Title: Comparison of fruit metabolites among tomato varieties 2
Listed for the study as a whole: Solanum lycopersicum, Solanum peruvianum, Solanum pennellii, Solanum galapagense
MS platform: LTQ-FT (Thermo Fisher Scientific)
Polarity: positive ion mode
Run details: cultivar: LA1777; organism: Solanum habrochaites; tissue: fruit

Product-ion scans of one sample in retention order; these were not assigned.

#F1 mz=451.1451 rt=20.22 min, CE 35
250.0743:213 | 251.0926:250 | 268.1452:715 | 269.1282:999 | 433.1905:125

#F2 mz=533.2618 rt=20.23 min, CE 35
191.1266:43 | 209.0593:107 | 353.2994:67 | 370.2568:472 | 371.1917:999 |
421.3087:54 | 433.7535:66 | 437.2980:76 | 443.0106:78 | 450.7864:44 |
455.0354:217 | 456.1800:51 | 466.9561:50 | 487.1866:43 | 497.7138:85 |
512.8343:44 | 514.3353:73 | 515.0684:248 | 515.9077:97

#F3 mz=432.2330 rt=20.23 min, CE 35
165.1330:60 | 250.2762:69 | 256.0704:161 | 268.0748:999 | 269.2132:101 |
273.2168:156 | 414.3011:283 | 422.6770:128

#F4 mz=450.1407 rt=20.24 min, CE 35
250.0737:287 | 268.0730:999 | 432.1775:62

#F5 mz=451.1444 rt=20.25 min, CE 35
250.0404:231 | 251.1482:267 | 268.1045:729 | 269.0995:999 | 433.1430:110

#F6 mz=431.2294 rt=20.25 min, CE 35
134.9519:128 | 163.1658:349 | 165.0135:46 | 178.0870:89 | 181.1489:126 |
183.1944:111 | 187.1936:83 | 203.1710:64 | 232.8071:56 | 237.1645:444 |
238.2693:299 | 248.2421:70 | 255.1351:649 | 256.2454:66 | 271.1682:66 |
272.1070:66 | 281.2365:51 | 323.1221:98 | 338.1198:110 | 341.4202:109 |
355.2690:96 | 360.7467:63 | 367.1936:492 | 372.2250:65 | 376.4500:88 |
387.1513:159 | 395.2362:295 | 402.1057:123 | 402.9834:182 | 413.1941:999 |
415.3941:93 | 422.1408:96

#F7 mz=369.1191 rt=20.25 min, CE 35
145.1622:55 | 177.0470:999

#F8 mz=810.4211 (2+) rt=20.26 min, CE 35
538.2658:42 | 665.7788:165 | 666.4362:145 | 679.7546:590 | 680.4465:530 |
722.6365:220 | 723.4998:49 | 727.6669:81 | 736.2792:999 | 736.9854:966 |
787.7651:192 | 788.4512:153 | 793.1125:178 | 794.0339:100 | 994.4058:67 |
1065.4463:129 | 1066.5098:44 | 1164.4935:318 | 1165.5837:157 | 1221.5846:115 |
1222.5742:77

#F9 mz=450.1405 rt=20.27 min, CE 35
250.1169:288 | 268.0807:999 | 432.1905:64

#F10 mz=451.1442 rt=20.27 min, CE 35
250.0909:232 | 251.0795:335 | 268.0681:713 | 269.1246:999 | 433.1469:138

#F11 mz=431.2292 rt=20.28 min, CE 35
157.1567:80 | 158.0916:207 | 159.1943:90 | 163.2076:237 | 181.1533:133 |
201.1981:307 | 233.1247:70 | 237.1175:102 | 253.2948:277 | 254.2877:311 |
255.2032:513 | 268.1433:173 | 271.1690:261 | 272.3355:714 | 279.2857:195 |
285.8727:93 | 297.3293:121 | 328.8620:276 | 343.3023:74 | 348.0522:208 |
349.2841:166 | 353.2554:162 | 366.9174:136 | 368.3472:160 | 377.1546:316 |
386.2558:98 | 387.3240:152 | 389.4712:81 | 392.9036:235 | 395.2248:329 |
403.3686:108 | 408.9570:108 | 413.2965:999 | 414.3434:275 | 421.2627:324 |
422.2936:215

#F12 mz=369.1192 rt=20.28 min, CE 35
145.0278:49 | 177.1907:999 | 309.2502:42 | 310.2099:72 | 324.2836:65 |
341.0783:53 | 351.0154:139 | 359.8136:165 | 362.8940:52

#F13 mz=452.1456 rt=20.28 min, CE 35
250.0535:215 | 251.1000:193 | 252.1667:263 | 268.0883:655 | 269.1749:701 |
270.1964:999 | 290.2791:367 | 434.2267:176

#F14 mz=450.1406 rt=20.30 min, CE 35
250.0926:280 | 268.0972:999 | 432.1685:57

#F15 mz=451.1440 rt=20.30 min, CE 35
250.0757:234 | 251.1323:289 | 268.0762:754 | 269.1242:999 | 433.2010:124

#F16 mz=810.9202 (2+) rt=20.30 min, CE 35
308.2602:44 | 456.1429:45 | 665.9802:249 | 679.7804:510 | 680.6306:479 |
722.6126:214 | 727.6351:74 | 736.3216:999 | 736.9760:881 | 788.0872:359 |
788.9086:43 | 792.6950:58 | 793.5718:139 | 994.3726:81 | 1065.3835:114 |
1066.4307:70 | 1164.5081:279 | 1165.4526:163 | 1166.4714:45 | 1221.4067:119 |
1222.4460:61

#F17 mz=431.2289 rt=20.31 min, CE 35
135.1692:49 | 157.1405:60 | 160.1650:55 | 171.1639:91 | 197.2146:92 |
225.0571:50 | 237.1194:103 | 253.1894:749 | 254.1975:494 | 255.1961:327 |
271.2359:999 | 272.3028:630 | 274.2280:60 | 279.2697:86 | 308.9904:46 |
318.2340:43 | 349.1262:129 | 350.3688:80 | 362.2342:41 | 367.1726:215 |
378.3094:41 | 384.6614:68 | 395.3233:180 | 403.1205:77 | 413.1591:657 |
414.1924:172

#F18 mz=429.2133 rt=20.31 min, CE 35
175.0665:197 | 193.1690:67 | 211.1194:75 | 221.2046:41 | 226.8872:94 |
251.1324:41 | 259.2402:49 | 267.1165:573 | 299.0329:47 | 305.2952:70 |
309.2868:140 | 311.1898:77 | 313.1367:92 | 323.2658:100 | 329.2882:58 |
341.1093:570 | 355.1734:109 | 358.3913:64 | 370.1329:61 | 371.8645:156 |
375.2070:56 | 383.3414:320 | 384.1577:106 | 385.1441:71 | 388.3136:64 |
391.4137:56 | 393.1495:72 | 398.2207:124 | 402.2780:80 | 411.2448:999 |
412.3961:89 | 415.1374:54

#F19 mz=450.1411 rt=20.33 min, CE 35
250.0659:292 | 268.1023:999 | 432.1048:69

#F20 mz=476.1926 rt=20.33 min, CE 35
177.1070:130 | 314.1972:999 | 459.1451:52

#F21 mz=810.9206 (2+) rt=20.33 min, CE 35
666.0329:137 | 680.0233:433 | 680.8743:40 | 722.5475:145 | 736.5349:999 |
737.4067:114 | 787.9045:117 | 788.6605:64 | 793.0443:54 | 793.7394:47 |
1065.4534:69 | 1066.4662:44 | 1164.5410:170 | 1165.4764:81 | 1221.5234:74

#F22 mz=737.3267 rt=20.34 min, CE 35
252.1901:141 | 334.2410:41 | 410.9227:74 | 413.4130:116 | 458.7693:47 |
471.4058:91 | 472.7123:116 | 476.3359:76 | 487.2050:56 | 498.6879:102 |
501.6077:65 | 511.3446:105 | 513.2332:87 | 524.5153:127 | 541.1039:76 |
543.5325:212 | 557.1812:42 | 563.4637:56 | 575.0731:79 | 611.2507:56 |
613.2393:61 | 635.9238:55 | 640.9966:224 | 656.8948:53 | 662.5106:45 |
666.3900:137 | 672.2630:80 | 680.4322:304 | 692.2331:50 | 695.4039:53 |
701.5700:52 | 705.3712:159 | 707.1697:97 | 719.2809:999 | 720.3919:243 |
723.3632:123

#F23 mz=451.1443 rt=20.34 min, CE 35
250.0249:203 | 251.0604:278 | 268.0989:673 | 269.1029:999 | 289.2068:104 |
433.0810:131

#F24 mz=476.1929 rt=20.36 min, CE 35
177.1636:96 | 314.1967:999

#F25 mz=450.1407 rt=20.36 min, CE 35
250.0506:268 | 268.1368:999 | 432.1067:70

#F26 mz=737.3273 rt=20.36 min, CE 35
268.2887:78 | 271.2777:54 | 323.0082:59 | 339.3854:57 | 380.4091:79 |
412.3210:126 | 444.1461:43 | 471.4514:79 | 472.4059:102 | 487.5623:57 |
489.0702:93 | 499.1096:46 | 501.5001:55 | 517.2342:77 | 524.3911:56 |
525.2094:47 | 527.3557:88 | 545.4576:89 | 571.7151:82 | 575.3514:374 |
609.3235:86 | 641.2964:115 | 648.7099:205 | 656.2626:116 | 662.2497:113 |
666.3920:155 | 680.2840:315 | 681.3350:72 | 691.4561:49 | 692.0927:92 |
693.5037:60 | 701.3856:46 | 705.3313:245 | 706.3976:122 | 719.2419:999 |
720.3843:514

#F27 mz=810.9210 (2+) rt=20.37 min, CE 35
666.0390:111 | 680.0458:559 | 680.8934:54 | 722.5656:147 | 727.8121:52 |
736.5296:999 | 737.3972:99 | 787.7606:107 | 788.4949:84 | 793.3375:76 |
1065.4917:50 | 1066.4117:50 | 1164.4969:170 | 1165.4188:79 | 1221.4833:72 |
1222.6599:47

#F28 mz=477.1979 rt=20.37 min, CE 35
177.1958:50 | 297.1729:43 | 314.2844:327 | 315.1819:999 | 348.4220:49 |
382.6711:123 | 395.8314:59 | 417.1917:43 | 445.7679:50 | 459.1131:104 |
460.6629:88 | 467.7108:76

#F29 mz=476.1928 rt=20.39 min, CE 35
177.0515:65 | 314.2613:999

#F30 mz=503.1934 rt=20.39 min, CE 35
161.0556:99 | 175.1627:87 | 291.0957:130 | 311.1349:455 | 323.1645:999 |
341.0486:205 | 485.0884:63
